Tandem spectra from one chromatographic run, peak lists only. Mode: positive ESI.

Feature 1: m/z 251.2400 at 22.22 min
107.1325 (186), 109.1499 (706), 135.1741 (235), 140.1287 (62), 149.1664 (530), 149.8798 (55), 165.2095 (238), 166.1687 (48), 180.1585 (52), 194.2119 (207), 195.1391 (196), 233.9346 (999), 234.8255 (44)

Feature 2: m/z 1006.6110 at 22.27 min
229.1448 (201), 269.3307 (46), 271.0888 (999), 271.7570 (69), 343.3751 (116), 385.0741 (151), 403.4158 (46), 457.4257 (123), 498.4611 (49), 499.4605 (125), 571.5797 (154), 613.5938 (54), 685.6431 (119), 727.1620 (46), 727.7885 (43), 799.7278 (45), 801.7913 (47), 841.8231 (48), 843.7225 (93), 893.9690 (45), 894.9816 (105), 915.7903 (73), 921.8160 (47), 957.7393 (199), 962.9052 (41), 970.7467 (46), 989.1753 (69), 990.1942 (60)

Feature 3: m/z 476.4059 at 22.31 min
210.2265 (33), 308.3763 (64), 322.4024 (60), 365.4138 (999), 366.1019 (76), 458.5332 (34), 459.5617 (71)

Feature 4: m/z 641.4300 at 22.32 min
227.2766 (30), 448.0598 (32), 529.5837 (31), 596.6196 (44), 623.6929 (83), 633.1818 (999)

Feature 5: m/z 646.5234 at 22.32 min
138.1274 (28), 156.1375 (30), 379.2682 (277), 380.2726 (278), 491.3927 (384), 492.3973 (830), 493.4066 (40), 518.4036 (27), 519.4125 (85), 534.3995 (190), 535.4040 (400), 543.4608 (44), 544.4636 (98), 630.5251 (38), 632.5021 (39), 646.5235 (999)

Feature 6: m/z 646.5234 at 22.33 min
379.4379 (176), 380.4181 (124), 490.9907 (32), 492.5775 (999), 493.5001 (67), 517.6195 (30), 519.6086 (92), 533.6676 (31), 534.5922 (586), 535.5870 (641), 543.6620 (87), 544.6774 (65), 545.6252 (31), 617.6652 (36), 629.7498 (104), 630.7443 (131), 631.7153 (38), 632.7972 (32)

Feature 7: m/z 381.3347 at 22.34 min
109.1497 (125), 121.1393 (59), 135.1453 (366), 149.1231 (869), 151.1387 (346), 163.2008 (159), 191.2052 (191), 203.1925 (719), 204.0171 (55), 219.2645 (108), 241.2752 (282), 255.2626 (131), 267.3214 (67), 279.3324 (97), 311.3154 (304), 321.4000 (159), 325.3496 (999), 326.0779 (58), 327.3598 (78), 352.6687 (64), 364.4141 (443)

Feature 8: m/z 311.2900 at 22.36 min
95.0682 (138), 97.1141 (127), 109.1291 (203), 111.1423 (154), 123.1446 (223), 127.0802 (84), 135.1697 (79), 149.1455 (96), 151.1601 (404), 153.1660 (137), 169.1717 (116), 191.2376 (367), 209.2415 (106), 237.2139 (47), 241.2827 (194), 255.2545 (949), 261.2845 (60), 265.3148 (75), 279.3413 (999), 294.3463 (88)

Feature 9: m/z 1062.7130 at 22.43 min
283.3096 (512), 284.0779 (39), 415.4493 (38), 763.6614 (42), 1045.2164 (112), 1045.9503 (999)

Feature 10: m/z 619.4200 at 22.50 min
227.2717 (46), 395.4327 (52), 506.5761 (50), 507.5804 (225), 601.7078 (64), 611.0841 (999)

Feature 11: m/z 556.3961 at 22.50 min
104.1068 (999), 184.0729 (215), 556.3981 (416)

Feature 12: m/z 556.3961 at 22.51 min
184.1341 (103), 255.2437 (79), 371.3837 (213), 401.4940 (125), 415.4569 (109), 426.4432 (103), 427.4252 (151), 437.4728 (101), 444.4859 (785), 455.4798 (94), 472.5051 (87), 475.5814 (169), 479.5277 (123), 480.5102 (82), 495.8019 (98), 496.6526 (171), 497.4774 (344), 498.5616 (263), 499.6558 (212), 500.5553 (166), 510.7000 (118), 511.6096 (364), 513.5283 (681), 520.8630 (103), 521.6801 (144), 537.6671 (342), 538.5787 (999), 539.5426 (861)

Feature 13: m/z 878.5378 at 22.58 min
439.5208 (159), 441.4141 (78), 523.1451 (82), 567.6234 (87), 611.6688 (164), 625.5641 (79), 695.5751 (90), 702.8898 (90), 718.6545 (82), 748.7048 (102), 764.8517 (81), 765.9366 (334), 766.9650 (288), 773.8424 (83), 789.3143 (114), 790.7458 (81), 791.8024 (125), 797.8525 (92), 817.8923 (149), 818.9541 (90), 820.6648 (105), 828.8518 (79), 834.0046 (86), 834.9091 (81), 843.1378 (185), 846.8409 (228), 860.7933 (664), 861.8647 (999)

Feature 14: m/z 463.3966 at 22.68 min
140.1066 (21), 197.1505 (63), 309.2753 (148), 351.2734 (383), 391.3534 (19), 405.3331 (12), 463.3994 (999)

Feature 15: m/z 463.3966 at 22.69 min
197.2207 (44), 309.3849 (267), 351.3889 (999), 352.1610 (33), 391.4501 (46), 405.4599 (42), 445.4792 (84), 446.3011 (45)

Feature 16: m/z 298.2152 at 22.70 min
112.0629 (599), 113.1545 (826), 135.1223 (962), 147.0666 (452), 200.2501 (827), 235.2965 (795), 238.2777 (602), 241.2392 (481), 242.3038 (999), 271.1258 (590)

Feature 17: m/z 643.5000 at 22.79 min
445.3149 (132), 475.3129 (23), 489.3781 (28), 501.3778 (21), 531.3749 (424), 557.4395 (111), 613.4914 (19), 643.4995 (999)

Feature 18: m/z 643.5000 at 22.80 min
378.4506 (53), 445.5416 (119), 475.5070 (38), 489.6696 (33), 501.5876 (36), 530.9138 (43), 531.6001 (999), 557.6623 (204), 613.7200 (79), 625.7180 (41)

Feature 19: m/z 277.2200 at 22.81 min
95.1068 (46), 111.1383 (388), 123.1294 (113), 135.1136 (536), 137.0906 (161), 149.1607 (292), 151.1424 (266), 151.8666 (34), 161.1374 (61), 163.1818 (197), 165.1746 (436), 175.1416 (999), 175.7832 (143), 179.2328 (92), 189.1197 (78), 193.2043 (192), 203.2011 (501), 221.2817 (82)

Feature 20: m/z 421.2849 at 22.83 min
155.0100 (34), 164.1066 (89), 200.1064 (75), 201.1143 (50), 202.1221 (203), 220.1691 (522), 258.1846 (971), 266.2836 (460), 267.2870 (159), 376.2590 (29), 404.2574 (127), 421.2845 (999)

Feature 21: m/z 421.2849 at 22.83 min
155.0601 (61), 164.1609 (58), 200.2011 (38), 201.2520 (30), 220.2415 (549), 220.8670 (65), 258.3078 (999), 365.4278 (80), 376.4350 (66), 402.4891 (31), 404.4301 (168)

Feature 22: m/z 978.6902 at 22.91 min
284.1905 (56), 960.8179 (96), 961.9866 (999)

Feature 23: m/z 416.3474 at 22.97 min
272.3262 (38), 359.4382 (131), 360.3485 (446), 361.3470 (430), 362.3638 (34), 375.3934 (33), 381.4619 (63), 397.4868 (321), 398.4868 (999), 399.4577 (349), 400.2032 (59)

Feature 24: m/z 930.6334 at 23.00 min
283.3434 (453), 631.5650 (36), 913.2494 (109), 913.8508 (999), 914.5795 (37)

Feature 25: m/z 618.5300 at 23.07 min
240.1557 (34), 352.2821 (24), 394.2788 (460), 464.4057 (48), 506.4040 (588), 618.5294 (999)

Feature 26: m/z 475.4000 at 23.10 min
140.1066 (38), 209.1502 (165), 283.2629 (33), 284.2659 (18), 289.0616 (144), 291.2280 (35), 292.2034 (31), 307.0724 (80), 321.2753 (288), 345.1243 (203), 363.1352 (94), 363.2731 (511), 401.1866 (94), 403.3532 (51), 419.1968 (45), 460.3749 (80), 475.3983 (999)

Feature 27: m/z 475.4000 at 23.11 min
363.4278 (411), 364.4184 (100), 401.4548 (43), 417.4514 (37), 418.7066 (50), 419.3708 (999), 420.2337 (37), 456.5108 (32), 457.5121 (160), 460.5083 (76)

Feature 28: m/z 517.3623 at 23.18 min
293.3578 (32), 351.4197 (31), 372.4238 (36), 377.3881 (84), 378.4185 (45), 385.4278 (33), 387.4329 (33), 391.4227 (33), 395.2949 (61), 405.4059 (75), 429.4523 (52), 441.4104 (34), 443.2835 (95), 445.4679 (36), 455.4874 (44), 456.4544 (62), 457.4761 (135), 459.5354 (195), 460.6583 (53), 461.4768 (210), 471.5165 (90), 475.5164 (34), 481.5894 (262), 485.4727 (50), 498.5805 (115), 499.5921 (999), 500.5794 (190), 508.7530 (146)

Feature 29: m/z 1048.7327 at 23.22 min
310.2933 (34), 441.4716 (68), 485.4862 (34), 723.6862 (42), 1031.9742 (999)

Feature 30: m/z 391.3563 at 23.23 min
119.1497 (228), 121.1388 (140), 133.1534 (110), 137.0797 (262), 149.1706 (999), 167.1523 (272), 247.2645 (83), 307.3724 (188), 335.3937 (202), 372.4220 (78), 374.3977 (185)

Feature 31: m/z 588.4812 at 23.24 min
322.3201 (158), 434.5141 (38), 459.4903 (135), 475.5232 (389), 476.4854 (999), 477.2660 (63), 570.6241 (35), 571.6438 (94)

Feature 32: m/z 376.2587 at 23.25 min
152.1663 (31), 191.2302 (33), 292.3243 (72), 306.3136 (43), 317.7473 (31), 319.3515 (47), 348.3995 (43), 358.4395 (999), 359.3872 (167)

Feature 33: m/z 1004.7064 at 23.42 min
310.1117 (69), 353.4366 (73), 441.4867 (68), 679.6277 (32), 987.9280 (999)

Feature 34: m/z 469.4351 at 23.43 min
149.0320 (35), 259.3136 (49), 283.2989 (32), 313.3614 (31), 347.3580 (44), 383.2781 (55), 385.3748 (34), 395.4072 (35), 396.4487 (69), 397.6887 (74), 406.4021 (44), 409.4394 (89), 411.4711 (167), 412.4817 (34), 413.3434 (263), 414.1781 (33), 424.4822 (75), 425.4020 (31), 433.5039 (74), 434.5010 (46), 437.4942 (77), 441.4733 (38), 450.5293 (235), 451.4778 (999), 452.4902 (276)

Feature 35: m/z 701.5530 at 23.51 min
184.2060 (67), 503.6103 (68), 504.5838 (65), 517.3120 (75), 546.5781 (48), 561.6677 (62), 562.7360 (62), 588.6775 (153), 589.6680 (231), 603.7085 (58), 615.6141 (59), 625.7891 (89), 627.6987 (47), 638.5679 (89), 640.7700 (163), 641.6825 (298), 642.7674 (112), 643.7074 (999), 644.6804 (64), 645.6458 (56), 656.6047 (48), 663.4725 (47), 665.7014 (196), 669.6808 (49), 673.6716 (44), 682.8495 (46), 683.6691 (326), 684.5999 (148)

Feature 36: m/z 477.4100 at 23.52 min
211.1860 (108), 320.7812 (399), 362.6692 (388), 366.7661 (52), 420.4766 (239), 459.6526 (234), 460.8130 (999)

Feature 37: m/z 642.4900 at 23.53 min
154.1785 (30), 377.4324 (30), 459.5451 (51), 487.5833 (31), 489.5667 (999), 490.5404 (52), 515.5957 (30), 526.6060 (134), 530.5842 (142), 555.6855 (69), 556.6553 (290), 557.6180 (39), 569.6431 (79), 586.6808 (128), 612.6979 (613), 624.6854 (254), 627.6890 (60)

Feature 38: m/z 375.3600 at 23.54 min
109.1351 (999), 123.1077 (530), 125.1319 (169), 165.1972 (266), 189.1738 (140), 203.1935 (126), 209.2574 (124), 219.2133 (208), 319.2375 (951), 320.0026 (116), 347.4255 (238), 358.4298 (700), 359.4180 (120)

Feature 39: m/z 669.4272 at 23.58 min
102.0912 (72), 133.0861 (38), 140.1428 (43), 171.1375 (999), 172.1409 (235), 181.0823 (41), 199.1685 (876), 200.1721 (264), 369.1815 (51), 376.2577 (42), 387.1949 (42), 433.1547 (62), 583.2505 (44), 639.3199 (40)

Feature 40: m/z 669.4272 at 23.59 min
171.1169 (344), 172.1931 (70), 199.1638 (559), 200.1769 (114), 463.5450 (73), 467.4776 (68), 475.5093 (999), 476.6575 (113), 502.5971 (129), 517.8341 (217), 537.6034 (88), 553.3133 (80), 557.5469 (140), 571.6503 (117), 581.6490 (107), 595.5219 (112), 609.5582 (169), 610.7170 (127), 611.6215 (270), 613.4216 (280), 618.8033 (69), 637.5906 (109), 639.4871 (254), 642.0067 (78), 650.7686 (88), 651.6750 (509), 652.5597 (138), 653.6524 (133)

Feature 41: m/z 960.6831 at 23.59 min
133.0857 (141), 309.2784 (999), 310.2820 (46)

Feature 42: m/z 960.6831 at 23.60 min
335.4069 (39), 353.4008 (80), 441.4796 (62), 485.4629 (34), 942.9292 (124), 943.9266 (999)

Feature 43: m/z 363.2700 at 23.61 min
135.1790 (41), 149.1715 (84), 151.1935 (84), 159.1799 (43), 165.2095 (43), 177.1792 (36), 209.2323 (999), 209.8698 (138), 221.2600 (80), 222.2765 (32), 233.2650 (47), 235.2911 (59), 247.2036 (103), 265.3103 (74), 303.3800 (34), 307.3438 (455), 346.4156 (66), 348.4243 (240)

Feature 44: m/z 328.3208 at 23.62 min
264.0229 (41), 268.0674 (999), 301.1133 (40)

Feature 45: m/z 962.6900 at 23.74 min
90.0631 (45), 133.0855 (229), 134.0882 (37), 177.1130 (50), 309.2780 (999), 310.2812 (987), 311.2842 (345)

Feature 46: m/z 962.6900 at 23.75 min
309.3770 (356), 310.3824 (310), 311.3543 (62), 353.4000 (44), 354.4075 (41), 441.4807 (39), 442.5055 (37), 944.9121 (999), 945.9119 (566)

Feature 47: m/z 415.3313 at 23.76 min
149.0765 (41), 191.2331 (36), 247.2254 (46), 271.3123 (57), 275.2971 (33), 289.1840 (70), 291.3384 (33), 355.4134 (66), 357.4176 (75), 358.3552 (54), 359.3326 (592), 360.2027 (30), 369.4345 (71), 370.4391 (34), 373.4464 (34), 380.4478 (86), 387.4484 (43), 397.4398 (999), 398.4686 (646), 399.4645 (60)

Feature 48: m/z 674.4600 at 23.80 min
527.5996 (39), 545.3914 (533), 561.6230 (108), 562.5737 (105), 583.5724 (118), 601.4045 (999), 602.3289 (68), 614.6666 (36), 615.7853 (57), 616.7137 (187), 617.7021 (51), 639.6274 (214), 655.7502 (40), 656.8421 (253), 657.6310 (561)

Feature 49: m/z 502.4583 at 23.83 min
329.1694 (54), 364.1641 (431), 391.1681 (999), 445.5016 (60), 446.5331 (41), 457.4990 (66), 459.4265 (51), 484.5644 (171), 485.5588 (138)

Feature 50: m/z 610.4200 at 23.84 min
149.0444 (39), 221.0838 (73), 239.0943 (56), 281.0500 (34), 285.0090 (54), 291.1940 (46), 292.2013 (987), 299.0610 (64), 355.0688 (430), 376.2586 (999), 400.9844 (32), 415.0357 (46), 484.2778 (33), 526.3629 (163), 610.4176 (100)

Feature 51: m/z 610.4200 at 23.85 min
292.3546 (257), 355.2399 (353), 376.4535 (999), 484.5025 (85), 508.5974 (69), 526.5924 (250), 592.6390 (80), 593.4991 (31)

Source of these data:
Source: Homo sapiens
Acquired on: LTQ Orbitrap Velos
Study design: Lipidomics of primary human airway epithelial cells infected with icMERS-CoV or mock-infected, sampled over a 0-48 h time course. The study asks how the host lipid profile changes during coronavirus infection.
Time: 0 h
Method: lipidomics LC-MS/MS positive mode, HSS T3 column, LTQ Orbitrap Velos
Material: primary human airway epithelial cells
Treatment: mock infection
Dataset: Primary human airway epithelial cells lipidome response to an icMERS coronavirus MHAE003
